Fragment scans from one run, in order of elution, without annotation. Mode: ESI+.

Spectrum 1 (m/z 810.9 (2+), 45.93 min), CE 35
308.3 2 | 421.2 2 | 439.2 2 | 456.2 2 | 538.2 2 | 666.1 14 | 680.1 49 | 681.0 5 | 722.6 14 | 723.5 2 | 727.7 4 | 728.5 2 | 736.6 100 | 737.5 8 | 788.1 18 | 789.0 3 | 793.2 9 | 794.1 3 | 801.6 3 | 994.5 4 | 995.6 2 | 1065.5 7 | 1066.5 3 | 1164.5 17 | 1165.5 10 | 1166.7 2 | 1221.6 8 | 1222.6 5

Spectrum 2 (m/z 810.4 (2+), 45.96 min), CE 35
308.2 2 | 439.0 2 | 456.3 2 | 538.2 2 | 666.1 14 | 667.0 2 | 671.5 2 | 679.9 33 | 680.5 25 | 722.6 15 | 723.6 1 | 727.7 5 | 728.4 2 | 736.6 100 | 737.4 11 | 788.1 21 | 793.3 9 | 794.1 3 | 801.7 3 | 994.4 4 | 995.5 2 | 1065.5 7 | 1066.5 3 | 1164.5 15 | 1165.6 10 | 1166.6 2 | 1221.6 7 | 1222.6 4

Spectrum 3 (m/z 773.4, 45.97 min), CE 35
243.1 1 | 303.2 1 | 331.3 2 | 387.3 1 | 451.3 2 | 465.2 100 | 466.4 2 | 481.3 2 | 521.3 1 | 531.3 2 | 533.3 2 | 549.3 94 | 550.4 3 | 593.3 1 | 610.7 1 | 611.4 5 | 647.3 1 | 675.3 3 | 745.4 2 | 755.4 10

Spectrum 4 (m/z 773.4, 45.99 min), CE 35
243.2 1 | 331.3 2 | 387.3 1 | 451.2 2 | 465.2 93 | 466.3 3 | 481.3 1 | 521.3 2 | 531.4 2 | 549.3 100 | 550.3 3 | 611.4 4 | 675.4 2 | 745.4 2 | 755.4 6

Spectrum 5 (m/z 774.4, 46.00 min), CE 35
243.2 1 | 331.2 3 | 387.3 1 | 451.3 2 | 465.3 100 | 466.3 33 | 481.3 1 | 521.4 1 | 531.3 1 | 549.3 95 | 550.3 41 | 611.4 3 | 612.4 2 | 675.4 2 | 676.5 1 | 745.5 2 | 746.5 1 | 755.4 4 | 756.4 3

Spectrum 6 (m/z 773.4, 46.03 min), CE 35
331.3 2 | 387.2 2 | 451.3 2 | 465.3 94 | 466.3 3 | 521.3 2 | 531.3 1 | 549.3 100 | 550.3 4 | 611.3 4 | 647.5 1 | 675.4 3 | 745.6 2 | 755.4 3

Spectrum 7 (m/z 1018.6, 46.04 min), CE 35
355.4 11 | 537.4 6 | 549.3 21 | 573.3 5 | 599.6 6 | 621.2 6 | 662.7 5 | 664.6 8 | 684.6 6 | 695.1 7 | 696.5 8 | 706.2 9 | 710.9 18 | 711.6 100 | 727.0 10 | 732.4 7 | 764.3 5 | 792.4 7 | 810.9 7 | 818.5 12 | 839.3 11 | 855.5 8 | 867.7 5 | 907.3 24 | 923.7 8 | 932.3 14 | 968.3 5 | 1002.0 8

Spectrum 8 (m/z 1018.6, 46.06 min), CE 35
333.5 6 | 370.2 6 | 515.2 6 | 549.3 16 | 550.4 4 | 551.4 5 | 577.4 4 | 588.3 4 | 594.6 5 | 599.3 5 | 607.6 6 | 619.5 7 | 655.2 5 | 689.5 4 | 711.5 100 | 727.1 8 | 735.7 6 | 744.6 7 | 773.5 4 | 792.8 4 | 857.5 9 | 888.2 8 | 931.4 8 | 935.6 4 | 958.7 5 | 960.7 7 | 1001.6 12 | 1018.7 10

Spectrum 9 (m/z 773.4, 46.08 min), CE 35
243.2 1 | 331.2 2 | 387.3 1 | 451.3 2 | 465.3 89 | 466.2 2 | 521.3 2 | 531.4 1 | 549.3 100 | 550.3 3 | 593.5 2 | 611.4 3 | 675.4 2 | 745.5 2 | 755.4 2

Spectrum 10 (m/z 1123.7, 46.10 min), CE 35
863.5 2 | 898.6 2 | 948.7 1 | 994.6 7 | 1037.7 4 | 1061.7 1 | 1065.6 100 | 1066.7 3 | 1095.7 3 | 1105.7 25

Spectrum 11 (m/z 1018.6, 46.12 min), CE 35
371.3 13 | 433.9 9 | 519.4 40 | 527.5 7 | 549.2 15 | 560.4 11 | 624.3 9 | 680.3 7 | 710.6 21 | 711.6 100 | 712.4 7 | 725.6 10 | 727.2 13 | 751.0 14 | 762.4 9 | 774.8 12 | 792.4 18 | 801.7 8 | 809.8 15 | 818.9 8 | 832.6 20 | 838.5 10 | 847.7 15 | 857.9 20 | 872.6 9 | 878.3 9 | 922.6 21 | 1001.7 28

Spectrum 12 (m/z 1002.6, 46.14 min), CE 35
315.3 1 | 331.5 1 | 387.4 1 | 405.2 5 | 533.3 17 | 549.4 18 | 551.5 1 | 660.3 1 | 661.3 2 | 695.4 73 | 711.4 100 | 809.2 2 | 829.4 4 | 830.4 4 | 841.4 22 | 847.8 1 | 883.5 1 | 890.7 1 | 903.1 1 | 983.7 2 | 984.5 3 | 985.4 2 | 986.7 1

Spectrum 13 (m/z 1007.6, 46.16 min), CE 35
535.3 2 | 627.4 1 | 681.4 1 | 697.4 14 | 713.4 12 | 839.5 1 | 845.5 6 | 851.5 2 | 869.5 2 | 891.5 2 | 895.5 1 | 909.5 9 | 921.5 100 | 937.5 1 | 938.4 1 | 961.4 1 | 989.5 28

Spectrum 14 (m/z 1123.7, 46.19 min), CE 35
863.5 3 | 898.6 2 | 948.6 1 | 994.6 8 | 1037.7 4 | 1061.7 1 | 1065.6 100 | 1066.6 3 | 1095.7 4 | 1105.6 24

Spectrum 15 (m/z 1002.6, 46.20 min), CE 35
405.3 3 | 463.5 1 | 533.3 10 | 549.3 10 | 631.6 2 | 657.2 2 | 658.5 2 | 660.1 1 | 679.5 1 | 693.5 1 | 695.5 73 | 711.4 100 | 716.2 2 | 745.2 2 | 758.0 2 | 767.5 2 | 818.5 2 | 822.4 2 | 825.6 2 | 826.7 1 | 829.4 15 | 830.5 9 | 832.5 2 | 841.4 27 | 842.1 1 | 847.7 2 | 942.4 1 | 983.7 5

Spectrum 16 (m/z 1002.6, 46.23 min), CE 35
364.2 2 | 403.2 2 | 439.1 1 | 475.6 1 | 533.2 13 | 549.2 12 | 693.4 2 | 695.3 83 | 696.3 2 | 704.3 2 | 711.4 100 | 745.9 1 | 787.3 3 | 799.9 3 | 817.5 2 | 825.6 2 | 829.5 11 | 830.6 5 | 841.4 13 | 847.0 1 | 872.2 3 | 886.7 1 | 937.5 2 | 942.2 2 | 974.4 1 | 976.0 1 | 984.2 8 | 985.7 2

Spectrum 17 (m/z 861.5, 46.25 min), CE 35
453.2 2 | 533.2 2 | 535.4 3 | 549.3 5 | 550.5 11 | 551.4 28 | 552.4 9 | 553.4 3 | 567.3 2 | 609.4 1 | 677.5 2 | 695.4 5 | 699.6 1 | 705.4 2 | 745.5 2 | 749.4 2 | 761.7 2 | 762.5 7 | 763.5 14 | 773.6 1 | 775.4 100 | 791.5 2 | 815.5 1 | 842.9 4 | 843.5 24

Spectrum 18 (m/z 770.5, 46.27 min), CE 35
349.2 6 | 475.3 23 | 489.1 7 | 515.5 6 | 516.4 5 | 519.4 6 | 527.4 10 | 536.4 6 | 539.3 13 | 545.5 7 | 551.3 6 | 555.5 25 | 564.2 6 | 607.4 58 | 608.5 100 | 609.6 6 | 625.1 8 | 649.5 9 | 656.7 6 | 685.4 6 | 697.2 7 | 698.4 9 | 711.3 11 | 716.7 9 | 733.5 10 | 734.6 10 | 751.3 28 | 752.7 26

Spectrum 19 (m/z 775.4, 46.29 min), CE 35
465.3 11 | 551.3 14 | 565.3 2 | 580.3 1 | 607.4 1 | 608.3 1 | 659.3 2 | 663.5 1 | 677.4 5 | 689.4 100 | 757.4 20

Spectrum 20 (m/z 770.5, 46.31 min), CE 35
281.4 18 | 413.6 21 | 417.3 17 | 459.3 11 | 475.4 61 | 485.4 16 | 515.5 15 | 516.3 11 | 536.5 10 | 537.4 17 | 539.4 39 | 555.4 35 | 557.5 16 | 561.6 12 | 605.3 15 | 606.4 12 | 607.4 86 | 608.5 100 | 641.6 10 | 656.5 22 | 657.4 17 | 685.6 10 | 711.4 11 | 717.0 10 | 727.4 19 | 734.7 10 | 751.4 30 | 752.5 64

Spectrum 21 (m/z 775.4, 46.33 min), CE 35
465.3 11 | 551.3 13 | 659.4 2 | 677.4 4 | 689.4 100 | 757.4 18

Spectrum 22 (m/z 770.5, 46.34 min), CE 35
461.3 17 | 475.4 100 | 507.3 12 | 515.4 11 | 523.0 14 | 539.4 46 | 540.2 10 | 541.7 13 | 551.5 11 | 555.3 71 | 556.9 14 | 573.3 14 | 607.5 73 | 608.5 63 | 621.3 13 | 656.3 47 | 657.4 10 | 681.4 12 | 684.6 11 | 685.4 11 | 701.3 10 | 717.2 45 | 719.0 12 | 723.8 11 | 733.5 11 | 734.4 14 | 751.5 46 | 752.5 30

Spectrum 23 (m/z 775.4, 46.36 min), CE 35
465.3 12 | 551.3 12 | 659.4 2 | 663.3 1 | 677.4 5 | 689.4 100 | 757.4 18

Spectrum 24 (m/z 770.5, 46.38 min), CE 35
281.5 9 | 435.4 8 | 445.6 10 | 475.4 100 | 509.3 9 | 521.4 12 | 537.4 28 | 539.3 45 | 541.3 25 | 555.4 56 | 557.4 14 | 573.2 10 | 576.4 10 | 595.1 8 | 607.5 37 | 608.6 32 | 619.3 23 | 642.9 10 | 656.3 34 | 657.4 34 | 691.5 9 | 709.6 10 | 711.5 11 | 717.6 17 | 725.4 13 | 735.1 10 | 751.6 16 | 752.4 20

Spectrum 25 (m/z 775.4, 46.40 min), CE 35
465.3 12 | 551.3 11 | 659.4 2 | 677.4 4 | 689.4 100 | 729.4 1 | 757.4 17

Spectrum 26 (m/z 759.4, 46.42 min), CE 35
465.3 74 | 535.3 100 | 536.3 2 | 593.4 1 | 597.4 2 | 661.4 1 | 689.4 8

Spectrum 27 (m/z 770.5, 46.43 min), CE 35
275.1 13 | 281.3 16 | 475.2 100 | 491.4 18 | 509.5 13 | 515.5 14 | 525.6 14 | 537.3 28 | 539.4 58 | 540.3 16 | 541.5 13 | 555.5 27 | 557.2 17 | 560.3 13 | 573.3 35 | 607.4 65 | 608.6 23 | 610.7 17 | 625.3 14 | 656.5 35 | 657.4 39 | 681.4 18 | 699.4 14 | 727.3 13 | 734.9 18 | 751.7 38 | 752.5 30 | 753.9 24

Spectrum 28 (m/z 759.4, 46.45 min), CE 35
465.3 80 | 466.3 1 | 535.4 100 | 536.3 2 | 593.5 1 | 597.3 2 | 661.4 1 | 689.4 8

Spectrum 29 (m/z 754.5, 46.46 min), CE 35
246.5 36 | 351.3 24 | 382.1 25 | 437.6 100 | 440.6 28 | 455.4 25 | 459.0 78 | 463.3 96 | 476.3 26 | 485.4 33 | 496.2 24 | 508.9 51 | 521.1 50 | 525.4 36 | 531.2 60 | 541.5 24 | 542.3 46 | 619.3 38 | 623.6 47 | 642.6 26 | 652.3 90 | 655.5 74 | 666.5 40 | 699.1 37 | 717.2 22 | 735.8 86 | 736.7 73 | 739.9 43

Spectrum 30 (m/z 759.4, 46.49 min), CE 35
317.2 1 | 465.3 82 | 466.3 1 | 517.4 1 | 535.3 100 | 536.3 2 | 593.3 1 | 597.4 2 | 689.4 9

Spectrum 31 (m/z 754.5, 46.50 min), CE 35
318.3 60 | 374.1 31 | 385.6 35 | 435.3 35 | 441.0 70 | 445.5 36 | 463.2 50 | 475.5 51 | 484.2 54 | 531.3 36 | 533.5 43 | 540.1 45 | 545.5 57 | 566.2 30 | 619.4 43 | 628.9 45 | 641.5 48 | 650.4 79 | 656.3 36 | 666.4 32 | 681.0 100 | 690.2 34 | 694.4 34 | 695.6 32 | 698.6 60 | 718.7 84 | 727.4 51 | 736.3 42

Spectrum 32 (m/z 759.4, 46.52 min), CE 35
317.3 1 | 465.3 80 | 535.3 100 | 536.4 1 | 565.4 1 | 579.5 1 | 593.3 1 | 597.4 2 | 661.4 2 | 689.3 9

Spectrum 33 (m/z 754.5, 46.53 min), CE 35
341.4 10 | 465.3 76 | 475.6 12 | 501.2 9 | 528.5 16 | 529.3 9 | 531.3 100 | 541.3 14 | 548.2 11 | 558.6 17 | 571.5 32 | 575.1 32 | 585.4 11 | 593.1 21 | 617.7 9 | 621.6 23 | 662.2 20 | 666.5 13 | 667.1 11 | 682.7 8 | 691.0 10 | 695.6 10 | 718.5 14 | 725.2 18 | 735.5 22 | 736.2 40 | 737.6 15 | 741.9 18

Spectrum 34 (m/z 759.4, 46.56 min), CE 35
465.2 86 | 535.3 100 | 536.3 2 | 579.4 1 | 597.5 3 | 647.4 1 | 661.4 1 | 689.4 8

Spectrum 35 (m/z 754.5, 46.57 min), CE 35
343.4 6 | 360.6 8 | 407.1 8 | 465.3 100 | 482.3 9 | 526.4 6 | 531.4 89 | 533.6 18 | 540.4 20 | 563.7 7 | 573.5 8 | 574.3 6 | 591.3 14 | 623.4 27 | 636.6 8 | 641.5 10 | 668.4 14 | 679.8 13 | 680.4 11 | 683.3 11 | 685.7 8 | 694.5 18 | 695.6 29 | 696.5 6 | 709.1 7 | 726.0 10 | 736.4 31 | 737.6 6

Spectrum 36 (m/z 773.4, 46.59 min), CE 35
331.3 2 | 451.4 1 | 465.3 47 | 531.4 13 | 549.3 32 | 593.4 1 | 611.5 2 | 661.4 3 | 675.4 16 | 703.3 2 | 704.4 2 | 745.4 1 | 755.4 100

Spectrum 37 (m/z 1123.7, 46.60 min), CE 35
863.5 3 | 898.6 2 | 948.6 1 | 994.5 7 | 1037.7 4 | 1061.7 2 | 1065.6 100 | 1066.6 3 | 1095.7 4 | 1105.7 23

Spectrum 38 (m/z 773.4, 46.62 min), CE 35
331.3 3 | 437.3 1 | 451.3 1 | 465.3 44 | 531.4 11 | 549.3 32 | 611.5 2 | 661.4 3 | 675.4 15 | 703.4 2 | 704.4 1 | 755.4 100

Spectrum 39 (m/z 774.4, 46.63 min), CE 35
331.3 4 | 332.3 1 | 451.2 2 | 452.3 1 | 465.3 61 | 466.3 25 | 531.3 13 | 532.3 9 | 549.4 42 | 550.3 21 | 611.5 2 | 612.5 1 | 661.4 2 | 662.4 2 | 675.4 15 | 676.4 14 | 703.4 2 | 704.4 3 | 705.4 1 | 745.5 2 | 746.6 2 | 755.4 94 | 756.4 100

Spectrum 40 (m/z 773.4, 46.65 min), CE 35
331.2 3 | 451.3 2 | 465.2 45 | 531.4 13 | 549.3 34 | 611.5 1 | 661.4 2 | 675.4 16 | 703.3 2 | 704.4 2 | 745.5 1 | 755.4 100

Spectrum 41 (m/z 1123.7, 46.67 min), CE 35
863.5 2 | 898.6 2 | 948.6 1 | 994.6 7 | 1037.6 4 | 1061.7 1 | 1065.6 100 | 1066.6 3 | 1095.7 4 | 1105.7 23

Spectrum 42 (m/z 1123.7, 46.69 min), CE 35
863.4 3 | 898.6 2 | 948.7 1 | 994.6 7 | 1037.6 4 | 1061.7 2 | 1065.6 100 | 1066.6 3 | 1095.6 3 | 1105.6 24

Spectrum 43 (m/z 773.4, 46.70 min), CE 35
331.3 3 | 451.3 1 | 465.3 44 | 531.3 12 | 549.3 31 | 611.4 1 | 661.4 3 | 675.4 14 | 703.4 2 | 704.4 1 | 745.5 1 | 755.4 100

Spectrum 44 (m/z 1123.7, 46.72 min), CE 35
863.5 3 | 898.6 2 | 948.6 1 | 994.6 7 | 1037.7 4 | 1061.7 2 | 1065.6 100 | 1066.7 3 | 1095.6 3 | 1105.7 24

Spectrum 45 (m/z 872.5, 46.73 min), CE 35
275.2 29 | 285.1 11 | 291.3 11 | 349.3 44 | 423.3 16 | 445.3 12 | 487.5 14 | 503.5 12 | 513.4 31 | 525.5 25 | 529.4 17 | 533.4 11 | 543.5 69 | 546.4 11 | 549.4 19 | 560.6 12 | 565.4 17 | 605.5 14 | 607.4 28 | 623.5 42 | 625.6 23 | 640.5 14 | 641.5 21 | 657.2 11 | 692.3 13 | 786.5 27 | 836.4 16 | 854.5 100

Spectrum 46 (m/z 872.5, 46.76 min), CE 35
275.1 22 | 291.3 16 | 331.4 10 | 349.3 30 | 423.4 25 | 487.4 12 | 503.4 15 | 513.4 18 | 525.4 17 | 527.4 15 | 529.4 15 | 543.4 41 | 549.5 13 | 565.5 12 | 605.6 10 | 607.5 22 | 623.4 55 | 625.5 17 | 641.5 12 | 657.3 10 | 692.5 11 | 722.5 10 | 756.5 14 | 786.3 26 | 836.4 12 | 838.4 9 | 853.7 10 | 854.5 100

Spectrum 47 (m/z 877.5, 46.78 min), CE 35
541.4 2 | 551.3 2 | 567.3 1 | 595.4 2 | 609.4 1 | 623.3 1 | 625.2 2 | 637.4 2 | 689.6 1 | 693.4 4 | 705.5 2 | 721.4 3 | 723.4 2 | 739.4 2 | 748.4 4 | 749.5 2 | 761.4 2 | 773.5 5 | 779.5 1 | 791.3 100 | 858.9 4 | 859.5 10

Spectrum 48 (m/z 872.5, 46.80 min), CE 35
275.4 27 | 291.3 10 | 349.3 35 | 423.3 21 | 433.5 14 | 445.3 9 | 503.4 20 | 513.4 33 | 525.4 19 | 527.4 9 | 531.5 9 | 533.4 12 | 543.4 50 | 549.4 15 | 560.4 9 | 565.2 10 | 607.5 29 | 623.4 56 | 625.4 18 | 641.6 13 | 657.5 11 | 692.3 12 | 786.4 28 | 820.6 9 | 836.7 10 | 838.4 15 | 853.8 15 | 854.5 100

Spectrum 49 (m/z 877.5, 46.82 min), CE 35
541.2 2 | 551.4 2 | 567.4 1 | 595.3 2 | 625.3 1 | 637.4 1 | 689.5 1 | 693.4 4 | 705.4 2 | 721.3 3 | 723.3 2 | 739.4 2 | 747.5 1 | 748.5 3 | 749.4 3 | 761.4 2 | 773.4 5 | 779.4 1 | 791.4 100 | 831.5 1 | 858.9 4 | 859.5 11

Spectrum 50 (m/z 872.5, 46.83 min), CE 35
275.2 27 | 291.4 16 | 349.3 37 | 423.3 19 | 437.5 9 | 463.5 10 | 503.5 13 | 511.3 9 | 513.5 26 | 525.5 14 | 527.3 10 | 533.3 16 | 543.4 43 | 549.3 14 | 559.4 11 | 565.4 12 | 581.4 11 | 595.4 10 | 605.5 14 | 607.6 18 | 623.4 44 | 624.8 9 | 625.5 14 | 641.4 15 | 657.5 12 | 756.5 9 | 786.4 18 | 854.4 100

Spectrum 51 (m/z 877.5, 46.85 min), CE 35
541.3 2 | 551.4 2 | 567.4 1 | 595.4 2 | 623.3 1 | 625.5 2 | 637.5 1 | 679.4 1 | 689.4 2 | 693.5 3 | 705.4 2 | 721.4 2 | 723.5 2 | 739.3 1 | 747.6 2 | 748.5 6 | 749.5 4 | 761.4 2 | 773.4 5 | 778.6 1 | 779.5 2 | 789.6 1 | 791.3 100 | 858.7 3 | 859.5 12

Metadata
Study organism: Eucommia ulmoides
MS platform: LTQ-FT (Thermo Fisher Scientific)
Sample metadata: isolate: KDRI2022_SE33_EU0001; tissue: leaf; organism: Eucommia ulmoides
Title: Eucommia ulmoides leaf metabolite analysis
